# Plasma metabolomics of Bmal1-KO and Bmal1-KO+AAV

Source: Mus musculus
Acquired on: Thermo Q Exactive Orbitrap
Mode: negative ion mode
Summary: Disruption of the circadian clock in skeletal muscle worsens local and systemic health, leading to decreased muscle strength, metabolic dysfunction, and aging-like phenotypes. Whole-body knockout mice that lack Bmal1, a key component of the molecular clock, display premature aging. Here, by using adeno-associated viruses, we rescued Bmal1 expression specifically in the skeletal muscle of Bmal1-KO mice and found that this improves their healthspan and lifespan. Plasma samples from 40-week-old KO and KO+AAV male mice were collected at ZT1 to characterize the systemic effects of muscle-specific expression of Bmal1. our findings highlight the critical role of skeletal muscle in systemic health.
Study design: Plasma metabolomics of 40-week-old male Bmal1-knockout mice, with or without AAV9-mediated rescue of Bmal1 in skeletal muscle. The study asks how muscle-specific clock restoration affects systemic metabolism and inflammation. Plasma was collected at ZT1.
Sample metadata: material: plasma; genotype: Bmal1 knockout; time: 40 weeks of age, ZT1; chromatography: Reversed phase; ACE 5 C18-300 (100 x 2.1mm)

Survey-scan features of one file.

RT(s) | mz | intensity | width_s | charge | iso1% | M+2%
634 | 331.158 | 1.8e5 | 3 | 1 | 19 | 7
634 | 201.113 | 1.6e5 | 7 | - | - | -
634 | 165.092 | 1.3e5 | 3 | 1 | 14 | -
635 | 149.061 | 1.2e5 | 3 | - | - | -
635 | 217.048 | 1.1e5 | 3 | 1 | 12 | -
636 | 244.155 | 3.1e5 | 3 | 1 | 12 | -
636 | 271.155 | 1.6e5 | 5 | 1 | 16 | -
636 | 261.113 | 1.4e5 | 3 | 1 | 16 | -
636 | 263.059 | 3.7e5 | 4 | 1 | 11 | 4
636 | 339.977 | 2.8e5 | 3 | 1 | 16 | 12
636 | 145.051 | 1.6e5 | 4 | 1 | 7 | -
636 | 237.111 | 1.8e5 | 3 | 1 | 12 | -
638 | 290.101 | 1.0e5 | 3 | 1 | 15 | -
640 | 498.289 | 3.3e5 | 7 | 1 | 31 | 8
640 | 201.149 | 1.5e5 | 5 | 1 | 13 | -
640 | 297.132 | 1.5e5 | 3 | 1 | 15 | -
640 | 209.085 | 4.6e5 | 3 | 1 | 9 | 5
640 | 287.222 | 2.3e5 | 3 | 1 | 17 | -
640 | 246.153 | 2.0e5 | 3 | 1 | 14 | -
641 | 331.158 | 2.5e5 | 3 | 1 | 18 | 5
641 | 329.233 | 1.9e5 | 4 | 1 | 21 | -
641 | 389.197 | 1.5e5 | 3 | 1 | 24 | -
641 | 171.103 | 3.0e5 | 3 | 1 | 11 | -
641 | 363.217 | 1.9e5 | 3 | 1 | 24 | -
642 | 224.129 | 4.9e5 | 3 | 1 | 13 | -
642 | 369.155 | 1.7e5 | 3 | 1 | 18 | -
642 | 302.143 | 1.6e5 | 7 | - | - | -
642 | 367.139 | 1.3e5 | 3 | 1 | 21 | -
643 | 310.163 | 1.2e5 | 3 | 1 | 17 | -
643 | 202.051 | 8.7e5 | 3 | 1 | 12 | 1
643 | 181.087 | 1.5e5 | 4 | 1 | 12 | -
643 | 270.038 | 1.0e5 | 3 | 1 | 12 | 21
643 | 157.012 | 3.6e5 | 50 | - | - | -
643 | 168.030 | 1.1e5 | 8 | 1 | 8 | -
644 | 173.118 | 7.6e5 | 4 | 1 | 11 | -
644 | 256.059 | 1.8e5 | 3 | 1 | 17 | -
644 | 324.046 | 1.4e5 | 3 | 1 | 17 | -
644 | 188.071 | 1.2e5 | 2 | 1 | 12 | -
644 | 241.106 | 1.1e5 | 4 | 1 | 12 | -
645 | 325.163 | 1.1e5 | 3 | 1 | 18 | -
645 | 377.181 | 2.0e5 | 3 | 1 | 18 | -
645 | 212.129 | 1.2e5 | 3 | 1 | 13 | -
646 | 185.118 | 3.8e5 | 4 | 1 | 11 | -
646 | 183.102 | 2.4e5 | 3 | 1 | 11 | -
646 | 216.066 | 1.1e5 | 3 | 1 | 16 | -
646 | 453.285 | 4.7e5 | 3 | 1 | 29 | 6
646 | 227.129 | 4.0e5 | 12 | - | - | -
647 | 345.155 | 2.7e5 | 3 | 1 | 15 | -
647 | 222.113 | 3.9e5 | 3 | 1 | 13 | -
647 | 263.128 | 1.8e5 | 3 | 1 | 15 | -
647 | 498.289 | 6.0e5 | 3 | 1 | 30 | 8
647 | 225.074 | 1.4e5 | 5 | 1 | 12 | -
648 | 225.149 | 3.5e5 | 3 | 1 | 14 | -
648 | 375.184 | 2.3e5 | 4 | 1 | 23 | -
648 | 209.118 | 1.5e5 | 4 | 1 | 13 | -
648 | 381.183 | 8.8e5 | 3 | 1 | 23 | 30
648 | 267.087 | 3.0e5 | 3 | 1 | 15 | -
648 | 459.200 | 2.2e5 | 3 | 1 | 26 | 6
648 | 435.238 | 1.7e5 | 3 | 1 | 28 | 6
648 | 408.202 | 1.1e5 | 4 | 1 | 26 | -
649 | 169.087 | 1.5e5 | 5 | 1 | 13 | -
650 | 224.129 | 6.7e5 | 3 | 1 | 13 | 1
650 | 158.978 | 4.4e5 | 81 | - | - | -
650 | 113.989 | 1.3e5 | 82 | - | - | -
650 | 271.155 | 1.1e5 | 4 | 1 | 15 | -
650 | 261.113 | 2.7e5 | 3 | 1 | 15 | -
650 | 335.125 | 3.3e5 | 3 | 1 | 17 | 3
651 | 215.010 | 2.1e5 | 2 | 1 | 13 | -
651 | 244.043 | 2.8e5 | 3 | 1 | 15 | 5
653 | 229.144 | 1.7e5 | 3 | 1 | 15 | -
653 | 212.129 | 1.4e5 | 3 | 1 | 15 | -
654 | 227.129 | 3.6e5 | 3 | 1 | 13 | -
654 | 330.138 | 5.6e5 | 3 | 1 | 17 | 4
654 | 328.122 | 9.2e5 | 3 | 1 | 16 | 4
654 | 453.285 | 2.4e5 | 3 | 1 | 27 | 5
654 | 199.079 | 1.2e5 | 3 | 1 | 13 | 12
654 | 350.104 | 1.1e5 | 3 | 1 | 19 | -
654 | 198.059 | 1.7e5 | 3 | 1 | 10 | 5
655 | 246.117 | 5.7e5 | 3 | 1 | 14 | 5
656 | 290.101 | 4.0e5 | 3 | 1 | 14 | -
656 | 209.082 | 1.9e5 | 3 | 1 | 13 | -
656 | 345.155 | 4.9e5 | 3 | - | - | -
656 | 346.170 | 2.5e5 | 3 | 1 | 19 | 4
657 | 357.174 | 1.2e5 | 3 | 1 | 20 | 7
657 | 431.207 | 1.5e5 | 3 | 1 | 27 | 7
658 | 165.055 | 5.5e5 | 3 | 1 | 10 | -
658 | 261.113 | 3.4e5 | 3 | 1 | 16 | -
658 | 215.129 | 1.2e5 | 4 | 1 | 13 | 16
658 | 129.976 | 1.2e5 | 47 | - | - | -
658 | 213.113 | 1.0e5 | 3 | 1 | 14 | -
658 | 369.155 | 3.2e5 | 3 | 1 | 19 | 3
658 | 169.123 | 1.2e5 | 3 | 1 | 11 | -
659 | 226.145 | 6.3e5 | 3 | 1 | 13 | 1
659 | 316.947 | 1.5e5 | 48 | - | - | -
659 | 775.679 | 1.2e5 | 3 | 1 | 16 | -
660 | 214.145 | 1.9e5 | 3 | 1 | 12 | -
661 | 235.108 | 1.0e5 | 3 | 1 | 15 | -
661 | 251.127 | 1.5e5 | 3 | 1 | 12 | -
663 | 271.155 | 1.5e5 | 5 | 1 | 15 | -
663 | 314.183 | 1.1e5 | 3 | - | - | -
